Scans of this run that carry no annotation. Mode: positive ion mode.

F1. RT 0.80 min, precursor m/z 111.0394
96.0061 999
88.0251 965
87.0041 534

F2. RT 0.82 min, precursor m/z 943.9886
943.9941 999
863.8581 276
841.6240 270
799.8066 213
739.9084 245
571.7444 229
541.0415 213
537.0720 343
477.0184 203
157.0865 291

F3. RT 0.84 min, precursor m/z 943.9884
943.9850 999
840.6545 138
830.7581 125
707.6376 156
654.9626 156
652.8224 134
585.8145 177
558.0557 87
269.1564 121
157.0863 229

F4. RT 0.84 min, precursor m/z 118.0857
118.0859 999
107.6509 168

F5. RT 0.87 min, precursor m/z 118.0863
118.0859 999
98.3597 43

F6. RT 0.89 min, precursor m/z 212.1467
200.0841 183
195.1236 999
195.0682 208
190.0503 223
175.0965 203
162.0132 309

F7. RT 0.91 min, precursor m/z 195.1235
195.1267 999
179.0937 333
177.1174 272
172.9905 412
160.0756 491
151.0924 438

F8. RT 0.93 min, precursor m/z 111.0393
100.0329 999
97.0236 373
89.0220 819
88.0223 879
87.0040 361
79.0166 445

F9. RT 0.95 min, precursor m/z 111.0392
99.0150 405
96.0196 386
88.0223 999
87.0022 411
79.0202 588

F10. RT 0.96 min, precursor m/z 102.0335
97.0294 507
88.0222 999
79.1121 597
79.0149 567

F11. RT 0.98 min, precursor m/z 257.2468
239.2049 535
239.1824 633
204.1795 591
203.1496 915
189.1168 830
175.1211 999
157.0789 915
140.1146 633
133.0819 732
99.1124 591

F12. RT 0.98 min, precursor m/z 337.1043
337.1070 999
281.0494 377
274.2653 587
231.9006 426
230.1963 384
219.0536 356
195.0488 412
184.1495 377
153.1102 363
150.9922 433

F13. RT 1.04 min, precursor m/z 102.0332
97.0266 999
91.0252 874
88.0176 250
79.0555 111
79.0169 902

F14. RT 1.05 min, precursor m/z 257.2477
257.2508 999
239.1586 370
209.1176 139
191.1589 314
189.1310 527
156.2005 55
134.1043 462
130.9211 55

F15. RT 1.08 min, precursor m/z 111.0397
108.9584 853
105.0187 493
99.0154 666
98.9660 280
97.0353 639
88.0250 999

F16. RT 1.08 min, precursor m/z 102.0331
100.0289 137
97.0276 669
90.9361 185
90.0152 588
88.0236 999
79.0186 580

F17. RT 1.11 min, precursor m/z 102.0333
97.0314 245
88.0222 999
79.0174 331

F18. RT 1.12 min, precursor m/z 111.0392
111.0414 296
109.5133 375
107.5176 211
99.5276 349
99.0174 333
98.5117 296
90.5252 243
87.0040 999
85.5195 354

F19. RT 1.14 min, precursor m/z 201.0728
188.1420 545
183.1499 654
170.9621 745
158.9606 727
143.9909 763
97.9638 999

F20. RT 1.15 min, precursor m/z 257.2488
241.2080 700
240.0758 635
239.1499 895
190.0228 817
175.1167 700
137.1349 674
135.1170 752
125.9891 999
96.0878 895
76.0791 985

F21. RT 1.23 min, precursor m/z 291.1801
289.1220 463
249.1421 294
236.9044 367
191.1508 287
179.0738 632
176.9296 397
161.0605 786
158.0871 478
157.0828 999
123.1204 353

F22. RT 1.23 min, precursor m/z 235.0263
219.0565 999
218.1659 366
218.1131 455
207.0444 512
177.0115 284
160.9546 463
150.9409 284
143.0811 430
133.0338 495
112.9898 357

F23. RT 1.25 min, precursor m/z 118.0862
118.0877 999
107.5189 290

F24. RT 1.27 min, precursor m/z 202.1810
202.1787 999
193.0934 539
180.0182 539
173.1368 652
173.0845 443
169.0853 599
159.1211 504
159.0609 669
132.9764 530
115.9848 617

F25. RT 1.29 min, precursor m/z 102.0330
100.0408 418
88.0233 349
84.9633 288
79.0170 999

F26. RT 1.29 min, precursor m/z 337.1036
322.2518 298
322.0413 522
321.1750 806
320.1070 537
249.1607 388
221.0323 999
187.1044 686
166.1101 910
95.0888 865

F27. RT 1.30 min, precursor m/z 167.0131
162.0054 440
160.2012 202
159.9522 440
151.0996 999
148.9769 697
144.9563 504
115.9633 422
84.9596 568

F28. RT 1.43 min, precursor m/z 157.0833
157.0852 999
152.0542 89
133.8742 89
128.8570 104
127.9020 25
97.9913 36

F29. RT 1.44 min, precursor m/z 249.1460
233.2071 548
222.0650 999
217.0514 967
210.0876 709
191.0298 661
187.0582 999
187.0201 677
164.1125 870
115.0723 725
85.1026 918

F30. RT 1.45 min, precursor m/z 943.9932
943.9980 999
808.0811 282
806.2568 217
789.0088 264
716.5982 259
620.0602 235
577.7542 282
552.8318 259
491.7409 276
205.0668 259

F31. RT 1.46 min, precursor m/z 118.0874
118.1077 122
118.0864 999
118.0460 220
117.0557 253

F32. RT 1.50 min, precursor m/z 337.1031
337.1045 999
330.9931 307
321.3317 438
319.2807 294
309.1441 529
279.0365 418
275.8972 385
133.0841 509
105.0349 379
95.0829 464

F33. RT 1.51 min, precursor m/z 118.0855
118.0846 999
116.9776 248

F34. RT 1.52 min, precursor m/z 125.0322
105.9313 999

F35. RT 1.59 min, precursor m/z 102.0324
97.0313 448
91.0270 448
88.0229 999

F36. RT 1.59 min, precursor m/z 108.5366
98.7228 162
98.5117 999
97.5146 610
90.9512 559
89.7136 243
77.9984 485

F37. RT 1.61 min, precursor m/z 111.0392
111.0371 470
107.0246 470
102.0350 604
100.0287 655
99.0105 470
97.0254 638
88.0193 999
87.8981 395
87.0039 638

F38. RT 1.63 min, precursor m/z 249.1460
232.0759 662
210.9585 810
203.0671 999
170.1233 797
111.0497 756
75.0404 594

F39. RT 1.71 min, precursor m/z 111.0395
100.0348 974
99.0490 215
99.0154 696
97.0274 999
96.0098 860
88.0231 771
87.8945 696
87.0003 594

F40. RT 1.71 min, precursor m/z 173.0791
173.0768 999
165.2068 219
156.1334 450
155.0249 287
145.0089 312
111.0057 343
109.1016 256

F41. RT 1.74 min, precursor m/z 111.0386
99.0123 460
97.0274 999
92.0332 381
87.0948 43
79.0166 410

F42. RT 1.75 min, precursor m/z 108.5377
99.1005 274
98.0139 999
90.9455 972
87.0031 848

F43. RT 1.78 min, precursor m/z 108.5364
105.0125 690
99.5304 955
98.7346 338
97.5156 999

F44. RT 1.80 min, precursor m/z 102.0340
97.0280 999
88.0215 424
84.9614 110
79.0175 459

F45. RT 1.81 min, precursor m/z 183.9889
177.9781 999
172.0842 504
159.9732 707
158.1445 513
157.1361 548
155.0720 566
144.1460 769
141.9601 955
111.0791 486
84.9743 548

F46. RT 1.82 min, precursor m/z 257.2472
239.1478 999
224.1584 354
220.9052 390
217.9926 460
213.9142 397
168.0064 361
161.0932 666
151.1118 361
133.0827 425
117.0922 411

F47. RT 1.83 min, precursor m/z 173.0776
173.0792 999
157.0514 515
156.1359 207
155.1100 577
137.0976 292
132.0038 277
126.0449 423
111.0833 300
110.0068 315
95.0829 607

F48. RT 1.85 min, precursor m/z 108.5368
98.5114 999
97.5154 379
94.0968 192
89.8737 71
87.0048 366

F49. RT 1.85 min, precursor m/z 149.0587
149.0587 824
126.0225 714
122.0176 698
105.0369 809
89.9378 999

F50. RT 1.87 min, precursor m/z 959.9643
959.9582 999
819.3823 281
784.8696 244
761.1307 287
735.6088 331
728.1062 244
670.0930 331
557.6513 293
360.3298 256
245.9607 400

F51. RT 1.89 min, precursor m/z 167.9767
167.9749 999
151.0971 468
151.0116 369
141.0502 396
130.9961 576
128.0166 468
126.9638 450
126.9481 603
110.0088 378
84.9578 504

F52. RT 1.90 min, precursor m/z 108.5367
106.6609 188
98.5128 999
86.9335 598

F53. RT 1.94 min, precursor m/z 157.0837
157.0853 999
139.1115 207
139.0740 158
139.0365 186
116.0404 204

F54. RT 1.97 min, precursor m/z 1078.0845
933.7799 147
910.5977 101
900.3622 134
777.8124 101
538.8741 112
293.1754 112
175.0937 106
171.0972 110
158.0886 183
157.0836 999

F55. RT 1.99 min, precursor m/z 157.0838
157.0852 999
147.0581 257
139.0880 213
125.0358 264

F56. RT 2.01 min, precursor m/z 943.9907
943.9966 999
841.0462 164
836.9750 125
821.7119 138
690.9827 131
673.0815 141
572.0812 115
518.4791 155
454.9271 145
157.0763 191

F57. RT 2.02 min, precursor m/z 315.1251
297.1579 414
263.1505 621
255.2254 495
253.9787 423
250.0213 315
249.1136 369
173.9644 306
149.0644 999
141.0928 279
95.0849 441

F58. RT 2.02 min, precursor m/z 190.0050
173.1028 434
168.1971 356
167.9720 999
157.0016 339
143.9933 434
138.1354 443
137.1418 374
130.9347 487
125.9846 556
96.9569 434

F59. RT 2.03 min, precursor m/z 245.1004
245.0965 999
228.1707 109
227.1628 96
226.1930 141
219.1477 131
212.1472 45
209.1565 319
205.0240 62
184.9677 96

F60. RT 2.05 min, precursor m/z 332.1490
330.1907 745
304.9326 644
304.1867 931
289.9236 745
273.0779 948
244.9859 931
149.0577 999
118.9734 830
106.0316 982
85.1008 982

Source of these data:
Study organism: Homo sapiens
Mass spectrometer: maXis
Preparation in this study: Products extracted in 50:50 ethanol/water, dried, resuspended with internal standards (fluconazole, amitriptyline); UPLC C18 column, maXis Q-TOF, positive ESI, data-dependent MS/MS, m/z 80-2000.
Sample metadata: method: UPLC-Q-TOF maXis positive mode; material: personal beauty product
Dataset: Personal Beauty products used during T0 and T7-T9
